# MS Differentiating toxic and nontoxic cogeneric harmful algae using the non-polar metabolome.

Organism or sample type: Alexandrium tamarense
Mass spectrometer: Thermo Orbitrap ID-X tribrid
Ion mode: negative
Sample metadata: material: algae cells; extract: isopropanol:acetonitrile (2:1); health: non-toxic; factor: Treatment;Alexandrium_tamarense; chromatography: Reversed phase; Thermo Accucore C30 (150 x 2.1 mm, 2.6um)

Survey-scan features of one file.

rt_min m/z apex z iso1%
6.53 609.557 1.2e5 - -
6.53 204.989 1.2e5 - -
6.53 451.039 1.2e5 - -
6.53 433.048 1.1e5 - -
6.53 911.698 9.8e4 - -
6.54 1281.832 1.6e5 - -
6.54 323.013 1.4e5 - -
6.55 925.693 4.2e5 1 51
6.55 291.008 1.7e5 - -
6.55 341.004 1.7e5 - -
6.55 355.019 1.5e5 - -
6.55 673.526 1.2e5 - -
6.55 569.022 1.1e5 - -
6.56 1125.729 6.3e5 1 82
6.56 876.380 3.1e5 1 50
6.56 738.597 1.3e5 - -
6.56 308.998 1.1e5 - -
6.56 757.693 1.0e5 - -
6.56 667.878 9.7e4 - -
6.57 1336.765 6.6e5 1 86
6.57 1165.719 5.6e5 1 77
6.57 1268.808 2.7e5 1 82
6.57 1358.748 1.6e5 1 65
6.57 942.705 1.3e5 1 50
6.57 1131.820 1.0e5 - -
6.58 1049.698 1.8e5 1 66
6.61 159.975 2.5e5 - -
6.61 726.625 2.1e5 1 47
6.61 1205.896 1.3e5 1 72
6.61 1324.766 1.1e5 1 115
6.61 368.999 1.0e5 - -
6.61 915.528 9.6e4 1 59
6.62 1063.449 6.5e5 1 74
6.62 1061.450 5.5e5 1 84
6.62 1023.715 4.2e5 - -
6.62 1052.492 2.9e5 1 89
6.62 1025.697 2.4e5 1 68
6.62 1240.920 2.2e5 1 87
6.62 1359.879 1.3e5 1 87
6.62 700.610 1.2e5 - -
6.62 1088.754 1.1e5 - -
6.63 969.524 3.8e5 1 62
6.63 930.705 3.1e5 1 70
6.63 737.594 2.4e5 - -
6.63 170.833 2.1e5 - -
6.63 954.532 2.1e5 - -
6.63 953.529 2.1e5 - -
6.63 1028.569 2.0e5 2 79
6.63 1037.624 2.0e5 1 71
6.63 467.448 1.6e5 - -
6.63 927.697 1.3e5 - -
6.63 811.464 1.3e5 - -
6.63 1197.526 1.3e5 - -
6.63 168.836 1.1e5 - -
6.63 481.463 1.1e5 - -
6.64 1372.763 5.5e5 1 89
6.64 1169.919 4.8e5 1 67
6.64 674.886 4.6e5 2 86
6.64 1281.832 2.5e5 1 59
6.64 1085.644 2.5e5 1 73
6.64 713.557 2.3e5 1 30
6.64 1437.886 1.9e5 1 98
6.64 1604.903 1.9e5 1 140
6.64 1483.944 1.9e5 1 97
6.64 685.562 1.5e5 - -
6.64 231.932 1.4e5 - -
6.64 1452.905 1.3e5 - -
6.64 172.830 1.2e5 - -
6.64 1294.909 1.2e5 1 93
6.64 1051.603 1.1e5 1 50
6.64 417.017 1.0e5 - -
6.65 825.662 6.3e5 1 51
6.65 1202.652 3.3e5 1 99
6.65 1718.971 2.3e5 1 85
6.65 879.492 1.7e5 1 85
6.65 1025.730 1.5e5 1 94
6.65 704.583 1.4e5 - -
6.66 1028.606 1.5e5 - -
6.66 1232.842 1.4e5 1 79
6.67 1672.136 1.4e5 1 106
6.67 906.705 1.1e5 1 69
6.68 197.808 2.7e5 - -
6.68 195.811 1.9e5 - -
6.68 975.533 1.8e5 - -
6.68 1013.578 1.8e5 - -
6.68 1409.895 1.7e5 - -
6.69 1049.731 2.0e5 1 66
6.69 1307.848 1.4e5 1 60
6.69 332.998 1.3e5 - -
6.70 975.682 3.3e5 1 78
6.70 1335.879 2.2e5 1 75
6.70 799.646 2.0e5 1 56
6.70 973.735 1.3e5 - -
6.70 1476.828 1.1e5 - -
6.71 1987.435 4.0e5 1 126
6.71 974.739 1.3e5 - -
6.71 950.723 1.2e5 1 53
6.71 1319.841 1.0e5 1 79
6.73 946.692 4.8e5 1 69
6.73 1182.827 3.3e5 1 63
6.73 1936.430 1.2e5 1 105
6.74 705.576 3.4e5 1 42
6.74 949.693 1.3e5 - -
6.75 1045.532 5.4e5 1 64
6.75 1003.713 4.4e5 1 63
6.75 856.689 3.8e5 1 50
6.75 903.636 2.4e5 1 68
6.75 1045.805 1.9e5 1 71
6.75 173.435 1.4e5 - -
6.76 720.371 3.1e5 1 37
6.76 1988.471 1.4e5 1 92
6.76 1029.537 1.4e5 1 101
6.76 801.662 1.2e5 - -
6.76 1245.825 1.1e5 1 100
6.77 1409.895 6.1e5 1 82
6.78 1101.763 3.5e5 1 75
6.78 1143.734 1.9e5 1 77
6.78 1145.795 1.5e5 1 69
6.79 1227.809 2.3e5 1 86
6.79 1359.879 1.5e5 1 113
6.80 1059.820 2.5e5 1 72
6.82 925.571 1.9e5 1 73
6.82 958.738 1.5e5 1 94
6.82 1091.481 1.2e5 - -
6.82 1090.485 1.1e5 - -
6.83 803.677 3.9e5 1 43
6.83 955.740 3.0e5 1 58
6.83 1161.739 1.6e5 1 79
6.84 1020.608 3.4e5 1 52
6.84 1005.756 2.8e5 - -
6.84 231.932 2.5e5 - -
6.84 1723.305 2.3e5 - -
6.84 1056.773 1.9e5 1 79
6.85 684.547 4.9e5 - -
6.85 293.176 3.2e5 1 24
6.85 1093.719 2.6e5 1 54
6.85 717.713 1.6e5 1 66
6.85 509.495 1.0e5 1 34
6.85 1119.734 1.0e5 1 84
6.85 1011.571 6.0e5 1 72
6.85 1048.533 5.5e5 1 19
6.85 983.540 3.5e5 1 73
6.85 1349.826 2.2e5 1 91
6.85 1183.768 1.6e5 1 99
6.85 1095.666 1.1e5 1 63
6.85 1417.933 1.0e5 - -
6.85 977.710 1.0e5 1 75
6.86 607.578 3.0e5 1 32
6.86 957.683 1.2e5 1 72
6.87 1129.760 2.2e5 1 74
6.87 917.652 2.2e5 1 56
6.87 1222.858 1.8e5 1 95
6.87 926.723 1.3e5 1 43
6.88 952.738 1.7e5 1 62
6.88 1171.733 1.3e5 1 64
6.89 1006.758 3.1e5 1 61
6.90 1106.789 3.1e5 1 75
6.90 754.657 1.8e5 1 49
6.90 1106.755 1.2e5 - -
6.90 1203.809 1.2e5 1 92
6.91 1313.850 1.5e5 1 99
6.91 1091.480 1.5e5 1 81
6.91 978.754 1.3e5 1 86
6.91 1089.482 1.2e5 1 94
6.91 1103.778 1.2e5 1 59
6.91 1229.825 1.1e5 - -
6.92 1210.858 5.3e5 1 72
6.92 1027.725 1.3e5 - -
6.92 879.709 1.2e5 1 78
6.93 728.641 2.6e5 1 48
6.93 905.725 1.8e5 1 67
6.93 1205.824 1.5e5 1 107
6.94 1691.424 2.9e5 - -
6.94 1075.714 1.6e5 - -
6.94 1075.815 1.5e5 1 61
6.94 1132.824 1.3e5 - -
6.94 1418.937 1.0e5 1 65
6.94 1304.861 1.0e5 1 93
6.94 1290.870 9.9e4 - -
6.94 1031.744 9.7e4 1 86
6.95 1011.571 5.5e5 1 70
6.95 1692.426 5.2e5 1 114
6.95 1222.909 3.6e5 1 86
6.95 983.540 3.0e5 1 73
6.95 869.559 2.5e5 1 66
6.95 1073.836 2.3e5 1 74
6.95 159.975 1.1e5 - -
6.95 969.524 1.0e5 - -
6.95 259.002 1.0e5 - -
6.95 1131.821 1.0e5 - -
6.96 495.479 1.2e5 - -
6.96 1173.826 1.1e5 1 59
6.96 1401.938 9.6e4 1 71
6.97 248.961 1.5e5 - -
6.97 593.082 1.0e5 - -
6.97 931.668 1.0e5 1 67
6.98 955.739 9.7e4 - -
6.98 952.708 1.3e5 1 71
6.98 1262.940 1.2e5 1 97
6.98 956.742 1.1e5 - -
